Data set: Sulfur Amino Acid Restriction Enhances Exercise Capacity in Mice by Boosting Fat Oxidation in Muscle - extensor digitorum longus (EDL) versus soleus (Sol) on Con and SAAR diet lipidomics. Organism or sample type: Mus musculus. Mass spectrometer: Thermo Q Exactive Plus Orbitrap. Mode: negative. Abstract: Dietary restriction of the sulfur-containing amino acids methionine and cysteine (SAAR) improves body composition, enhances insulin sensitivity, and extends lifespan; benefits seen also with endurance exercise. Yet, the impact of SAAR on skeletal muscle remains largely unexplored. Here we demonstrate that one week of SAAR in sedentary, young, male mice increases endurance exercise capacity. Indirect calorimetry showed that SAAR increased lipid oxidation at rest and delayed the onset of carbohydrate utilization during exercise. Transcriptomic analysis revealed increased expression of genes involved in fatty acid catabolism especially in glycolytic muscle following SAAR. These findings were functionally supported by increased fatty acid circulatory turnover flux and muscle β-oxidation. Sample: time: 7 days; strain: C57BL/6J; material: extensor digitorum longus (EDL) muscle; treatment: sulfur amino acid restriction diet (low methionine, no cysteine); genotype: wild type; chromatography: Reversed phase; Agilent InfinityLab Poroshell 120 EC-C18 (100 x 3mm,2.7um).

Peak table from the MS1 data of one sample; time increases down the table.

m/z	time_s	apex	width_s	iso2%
236.106	396	8.0e5	8	-
221.155	396	7.0e5	10	-
323.150	396	6.6e5	32	-
351.182	396	6.0e5	22	-
663.285	396	5.5e5	8	-
785.380	396	5.3e5	19	-
383.172	396	5.3e5	7	-
551.307	396	5.2e5	22	-
397.224	396	4.9e5	35	-
991.497	396	4.8e5	7	-
523.233	396	4.5e5	31	-
329.197	396	4.5e5	28	-
433.246	396	4.0e5	33	-
475.220	396	3.7e5	35	-
237.114	396	3.6e5	7	-
621.350	396	3.5e5	32	-
635.291	396	3.5e5	25	-
417.250	396	3.4e5	24	-
469.245	396	3.3e5	36	-
337.166	396	3.2e5	21	-
401.255	396	3.1e5	50	-
566.246	396	3.0e5	31	-
491.288	396	2.9e5	39	-
501.234	396	2.8e5	28	-
339.218	397	7.9e5	42	-
709.366	397	7.8e5	28	-
341.197	397	7.3e5	38	-
702.319	397	7.0e5	11	-
619.334	397	6.7e5	24	-
693.371	397	6.7e5	24	-
733.344	397	6.5e5	11	-
845.438	397	6.5e5	12	-
619.296	397	6.4e5	24	-
355.213	397	6.0e5	38	-
517.302	397	5.5e5	28	-
441.250	397	5.5e5	31	-
693.334	397	5.4e5	28	-
443.266	397	5.4e5	33	-
767.407	397	4.7e5	24	-
495.281	397	4.7e5	12	-
327.182	397	4.3e5	47	-
321.171	397	4.3e5	46	-
573.328	397	4.1e5	29	-
379.177	397	4.1e5	14	-
479.251	397	4.0e5	12	-
653.299	397	4.0e5	28	-
429.250	397	3.8e5	39	-
371.208	397	3.6e5	53	-
249.113	397	3.6e5	25	-
513.230	397	3.5e5	28	-
577.323	397	3.5e5	31	-
809.380	397	3.3e5	17	-
485.240	397	3.3e5	36	-
727.334	397	3.2e5	22	-
425.159	399	7.1e5	8	-
755.407	399	6.5e5	15	-
597.270	399	6.3e5	32	-
668.087	399	6.2e5	7	-
383.244	399	5.7e5	57	-
671.306	399	5.7e5	29	-
265.181	399	5.6e5	21	-
457.281	399	5.5e5	31	-
670.084	399	5.3e5	7	-
401.219	399	5.0e5	35	-
459.225	399	4.9e5	35	-
559.276	399	4.9e5	26	-
413.219	399	4.9e5	40	-
385.224	399	4.8e5	40	-
975.502	399	4.7e5	7	-
587.306	399	4.7e5	25	-
721.402	399	4.7e5	17	-
735.343	399	4.5e5	22	-
669.291	399	4.2e5	15	-
561.255	399	4.1e5	28	-
575.271	399	4.1e5	29	-
465.190	399	4.0e5	10	-
421.245	399	3.7e5	18	-
461.277	399	3.5e5	21	-
767.371	399	3.4e5	33	-
415.198	399	3.4e5	50	-
603.338	399	3.3e5	32	-
471.224	399	2.8e5	36	-
243.124	399	2.6e5	19	-
697.328	400	8.1e5	15	-
901.465	400	7.3e5	14	-
747.321	400	7.0e5	12	-
603.301	400	6.3e5	19	-
515.286	400	6.2e5	25	-
879.398	400	5.7e5	11	-
677.340	400	5.6e5	24	-
471.260	400	5.3e5	39	-
547.311	400	5.0e5	26	-
735.382	400	5.0e5	22	-
473.276	400	4.8e5	39	-
610.273	400	4.8e5	21	-
505.230	400	4.5e5	33	-
309.135	400	4.3e5	18	-
809.418	400	4.3e5	29	-
639.284	400	4.2e5	17	-
429.214	400	4.0e5	43	-
409.224	400	4.0e5	36	-
437.195	400	3.8e5	8	-
665.375	400	3.8e5	22	-
765.392	400	3.6e5	26	-
499.255	400	3.4e5	32	-
771.360	400	3.3e5	22	-
829.404	400	3.3e5	15	-
713.317	400	3.2e5	17	-
899.449	400	3.1e5	14	-
469.281	400	3.0e5	51	-
723.344	400	2.9e5	18	-
453.250	400	2.7e5	26	-
655.274	400	2.7e5	7	-
496.204	402	7.3e5	11	-
311.187	402	7.2e5	36	-
721.365	402	6.6e5	22	-
545.297	402	6.6e5	32	-
663.324	402	6.5e5	21	-
445.245	402	6.3e5	33	-
457.245	402	6.2e5	29	-
699.337	402	6.0e5	17	-
545.260	402	5.8e5	22	-
301.166	402	5.5e5	18	-
691.356	402	5.5e5	22	-
499.292	402	5.2e5	28	-
363.182	402	5.0e5	29	-
543.280	402	5.0e5	24	-
503.287	402	4.9e5	33	-
573.291	402	4.8e5	26	-
707.350	402	4.6e5	32	-
399.203	402	4.4e5	36	-
617.317	402	4.3e5	28	-
686.326	402	4.2e5	26	-
645.311	402	4.0e5	15	-
723.381	402	3.9e5	29	-
557.297	402	3.7e5	28	-
425.255	402	3.7e5	32	-
455.229	402	3.6e5	39	-
483.260	402	3.5e5	31	-
793.387	402	3.4e5	18	-
439.234	402	3.4e5	35	-
615.339	402	3.1e5	18	-
779.408	402	2.9e5	19	-
465.307	402	2.5e5	6	-
612.289	403	6.7e5	25	-
647.329	403	6.1e5	21	-
413.255	403	6.1e5	33	-
589.286	403	5.7e5	22	-
529.264	403	5.7e5	28	-
643.311	403	5.6e5	22	-
605.281	403	5.4e5	28	-
315.182	403	5.3e5	39	-
661.345	403	4.9e5	21	-
455.266	403	4.8e5	33	-
513.270	403	4.8e5	26	-
525.212	403	4.7e5	17	-
559.313	403	4.6e5	31	-
633.313	403	4.4e5	31	-
485.276	403	4.2e5	32	-
307.192	403	4.2e5	70	-
649.308	403	4.0e5	31	-
679.318	403	4.0e5	33	-
863.403	403	4.0e5	12	-
825.412	403	3.9e5	21	-
631.334	403	3.8e5	19	-
647.365	403	3.8e5	19	-
515.249	403	3.8e5	31	-
753.354	403	3.6e5	12	-
565.248	403	3.3e5	7	-
501.308	403	3.3e5	45	-
497.275	403	2.9e5	29	-
739.411	403	2.9e5	10	-
292.026	403	2.7e5	21	-
703.355	403	2.6e5	18	-
749.398	403	2.6e5	24	-
789.368	404	7.0e5	17	46
295.192	404	6.9e5	25	-
501.271	404	6.9e5	26	-
649.345	404	6.8e5	26	-
591.338	404	6.0e5	25	-
811.434	404	5.7e5	21	-
739.375	404	5.7e5	19	-
381.229	404	5.6e5	29	-
367.213	404	5.6e5	40	-
751.376	404	4.9e5	26	-
885.472	404	4.6e5	14	-
758.347	404	4.6e5	10	-
529.302	404	3.9e5	36	-
633.350	404	3.7e5	29	-
513.307	404	3.7e5	28	-
773.373	404	3.6e5	17	-
601.321	404	3.5e5	17	-
483.297	404	3.5e5	35	-
645.349	404	3.5e5	14	-
719.387	404	3.4e5	13	-
538.253	404	3.4e5	24	-
594.281	404	3.3e5	32	-
479.240	404	3.3e5	12	-
957.492	404	3.2e5	15	-
536.236	404	2.9e5	8	-
385.260	406	6.2e5	45	-
737.360	406	5.2e5	22	-
219.176	406	5.0e5	12	-
427.271	406	5.0e5	40	-
719.348	406	4.4e5	24	-
811.396	406	4.1e5	18	-
742.351	406	3.6e5	12	-
349.130	406	3.6e5	10	-
795.402	406	3.3e5	33	-
415.271	406	3.1e5	36	-
557.333	406	2.9e5	19	-
867.460	406	2.7e5	17	-
329.140	407	7.7e5	10	-
371.244	407	5.7e5	29	-
365.197	407	5.4e5	42	-
684.310	407	5.4e5	18	-
883.455	407	4.0e5	18	-
668.315	407	3.7e5	25	-
347.144	407	2.5e5	7	-
315.218	408	7.5e5	17	-
369.229	408	5.8e5	36	-
439.271	408	4.6e5	24	-
626.267	408	4.3e5	15	-
471.297	408	3.4e5	42	-
478.254	408	3.3e5	13	-
453.286	408	3.0e5	40	-
367.249	410	6.4e5	26	-
333.171	410	3.0e5	53	-
391.175	410	2.9e5	8	-
375.181	411	7.5e5	15	-
497.313	411	2.9e5	42	-
443.302	411	2.6e5	53	-
845.395	411	2.4e5	14	-
417.251	411	1.9e5	8	-
496.046	411	1.9e5	10	-
326.206	411	1.7e5	31	-
575.344	411	1.7e5	13	-
277.145	413	6.0e5	14	-
221.119	413	5.4e5	10	-
233.119	413	4.1e5	10	-
485.313	413	3.0e5	45	-
315.161	414	4.4e5	31	-
361.166	414	3.8e5	24	-
231.176	414	3.7e5	13	-
337.166	414	2.1e5	22	-
261.150	414	2.1e5	38	-
319.155	414	1.4e5	25	-
223.029	415	7.2e5	18	-
251.129	415	5.4e5	44	-
247.171	415	4.8e5	47	-
363.146	415	2.7e5	8	-
561.328	415	1.2e5	21	-
335.187	417	6.0e5	43	-
247.134	417	3.9e5	10	-
545.333	417	1.2e5	10	-
239.060	418	2.1e5	15	-
347.187	420	8.0e5	49	-
454.018	420	1.3e5	7	-
487.328	420	1.2e5	6	-
613.360	420	1.1e5	8	-
308.159	421	1.8e5	11	-
387.276	421	1.7e5	31	-
278.184	421	1.2e5	7	-
441.286	422	6.7e5	32	-
399.276	422	6.3e5	42	-
321.133	422	5.8e5	10	-
365.234	422	2.7e5	59	-
244.200	422	1.2e5	11	-
722.367	422	1.2e5	13	-
335.150	422	9.8e4	6	-
425.291	424	4.6e5	61	-
381.265	424	3.5e5	97	-
495.260	424	2.2e5	10	-
533.313	424	1.6e5	6	-
456.015	424	1.2e5	6	-
411.276	425	3.6e5	45	-
535.343	425	2.6e5	17	-
339.145	425	1.7e5	29	-
398.263	425	1.6e5	25	-
515.360	425	1.2e5	45	-
431.221	427	4.3e5	8	-
261.113	427	3.3e5	11	-
389.161	427	2.6e5	21	-
287.129	427	2.3e5	10	-
629.408	427	1.6e5	6	-
599.380	427	9.9e4	52	-
417.226	428	7.7e5	11	-
207.103	428	7.3e5	15	-
243.197	428	7.0e5	26	-
500.058	428	4.9e5	11	-
331.249	428	2.8e5	17	-
671.455	428	2.8e5	7	-
317.176	428	2.8e5	59	-
283.138	428	2.7e5	15	-
343.155	428	2.0e5	18	-
207.175	428	2.0e5	8	-
215.129	428	1.9e5	28	-
835.432	428	1.8e5	14	-
330.180	428	1.3e5	11	-
220.147	429	6.1e5	20	-
401.302	429	5.8e5	10	-
397.260	429	5.5e5	49	-
501.271	429	4.0e5	13	-
250.121	429	3.9e5	10	-
457.200	429	3.6e5	8	-
429.286	429	3.0e5	42	-
329.153	429	3.0e5	25	-
211.053	429	2.2e5	7	-
535.310	429	2.0e5	21	-
225.186	429	2.0e5	14	-
393.265	429	1.7e5	73	-
529.339	429	1.5e5	49	-
629.354	429	1.5e5	24	-
323.169	429	1.4e5	29	-
253.218	429	1.3e5	11	-
470.321	429	1.3e5	40	-
456.305	429	1.1e5	25	-
309.102	429	1.1e5	13	-
597.364	429	9.8e4	28	-
337.202	431	6.8e5	17	-
319.192	431	6.2e5	35	-
289.145	431	3.8e5	26	-
499.328	431	3.7e5	40	-
281.140	431	3.6e5	13	-
235.171	431	3.3e5	26	-
309.154	431	3.2e5	11	-
299.087	431	3.1e5	7	-
251.202	431	2.6e5	8	-
467.302	431	2.1e5	56	-
591.427	431	2.1e5	6	-
249.114	431	1.9e5	24	-
541.339	431	1.9e5	53	-
254.119	431	1.9e5	7	-
375.218	431	1.6e5	60	-
437.291	431	1.6e5	60	-
479.302	431	1.3e5	40	-
475.284	431	1.2e5	8	-
603.337	431	1.1e5	22	-
235.134	432	4.1e5	35	-
347.244	432	3.1e5	20	-
347.151	432	2.9e5	14	-
367.177	432	2.5e5	11	-
495.333	432	2.2e5	43	-
511.328	432	2.2e5	49	-
389.174	432	2.1e5	6	-
423.276	432	2.1e5	50	-
379.202	432	2.0e5	6	-
555.354	432	1.7e5	42	-
415.212	432	1.6e5	36	-
445.199	432	1.6e5	14	-
401.198	432	1.6e5	10	-
239.075	432	1.6e5	7	-
543.354	432	1.5e5	49	-
345.228	432	1.2e5	21	-
366.201	432	1.1e5	14	-
523.327	432	1.1e5	42	-
249.186	434	6.4e5	11	-
455.302	434	4.4e5	43	-
237.150	434	3.8e5	56	-
423.237	434	2.5e5	49	-
201.150	434	1.7e5	36	-
361.203	434	1.5e5	38	-
350.126	434	1.1e5	10	-
381.193	434	1.1e5	7	-
227.202	435	5.7e5	11	-
263.129	435	3.4e5	24	-
395.280	435	2.6e5	50	-
393.229	435	2.4e5	42	-
379.157	435	2.4e5	15	-
467.244	435	2.0e5	11	-
265.013	435	1.9e5	8	-
583.349	435	1.2e5	20	-
665.374	435	1.1e5	7	-
500.332	435	8.8e4	14	-
340.221	435	8.7e4	13	-
469.317	436	3.5e5	54	-
457.318	436	3.0e5	56	-
373.214	436	1.9e5	22	-
401.291	436	1.6e5	36	-
257.095	436	1.6e5	7	-
501.344	436	1.4e5	40	-
465.286	436	1.0e5	29	-
545.334	436	9.5e4	6	-
363.114	438	7.3e5	8	64
291.197	438	3.8e5	47	-
496.046	438	2.2e5	17	-
494.049	438	2.0e5	17	-
525.344	438	1.9e5	64	-
235.098	438	1.9e5	21	-
437.255	438	1.6e5	33	-
426.295	438	1.3e5	57	-
431.338	438	1.3e5	13	-
613.397	438	8.2e4	15	-
427.307	439	5.7e5	32	-
329.270	439	3.3e5	15	-
527.359	439	2.4e5	50	-
419.243	439	1.9e5	18	-
617.355	439	1.6e5	33	-
557.370	439	1.4e5	47	-
379.109	441	4.1e5	8	-
